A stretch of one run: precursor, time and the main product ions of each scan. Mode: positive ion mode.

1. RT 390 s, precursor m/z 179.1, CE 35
strong (>30%): 135.0 136.0
medium (5-30%): 62.0 61.0 161.2 162.1
weak (<5%): 133.1 119.1

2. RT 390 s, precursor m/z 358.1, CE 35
strong (>30%): 180.1 181.1
medium (5-30%): 137.1 136.0
weak (<5%): 325.0

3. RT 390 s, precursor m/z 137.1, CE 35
strong (>30%): 90.0
medium (5-30%): 119.9 61.9 93.0
weak (<5%): 118.9 91.1

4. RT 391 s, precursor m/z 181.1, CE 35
strong (>30%): 137.1 136.0 61.9
medium (5-30%): 61.0

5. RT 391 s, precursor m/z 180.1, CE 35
strong (>30%): 136.0 137.1
medium (5-30%): 62.0 60.9

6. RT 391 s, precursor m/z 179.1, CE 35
strong (>30%): 135.0 135.9 61.0
medium (5-30%): 161.1 162.1 62.0 133.2 119.1
weak (<5%): 137.1 107.0 151.1

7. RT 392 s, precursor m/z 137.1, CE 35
strong (>30%): 90.0
medium (5-30%): 120.0 62.0 93.0

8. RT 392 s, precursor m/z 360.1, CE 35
strong (>30%): 180.1 181.1
medium (5-30%): 325.1 137.0 136.0
weak (<5%): 342.3

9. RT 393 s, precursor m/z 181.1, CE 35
strong (>30%): 137.0 136.0 61.9
medium (5-30%): 61.1

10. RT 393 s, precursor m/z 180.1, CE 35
strong (>30%): 136.0 137.0
medium (5-30%): 62.0 60.9
weak (<5%): 163.2 162.2

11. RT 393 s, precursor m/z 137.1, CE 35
strong (>30%): 90.0
medium (5-30%): 120.0 61.9
weak (<5%): 93.0

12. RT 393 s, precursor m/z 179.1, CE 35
strong (>30%): 135.0 136.1
medium (5-30%): 61.0 61.9 161.1 162.1 133.2 119.0
weak (<5%): 132.1 107.1 151.2

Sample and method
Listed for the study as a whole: Medicago truncatula, blank sample
Instrument: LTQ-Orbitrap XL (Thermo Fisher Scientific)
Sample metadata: tissue: shoot; organism: Medicago truncatula; treatment: 13C-labeled; cultivar: Jemalong A17
Dataset: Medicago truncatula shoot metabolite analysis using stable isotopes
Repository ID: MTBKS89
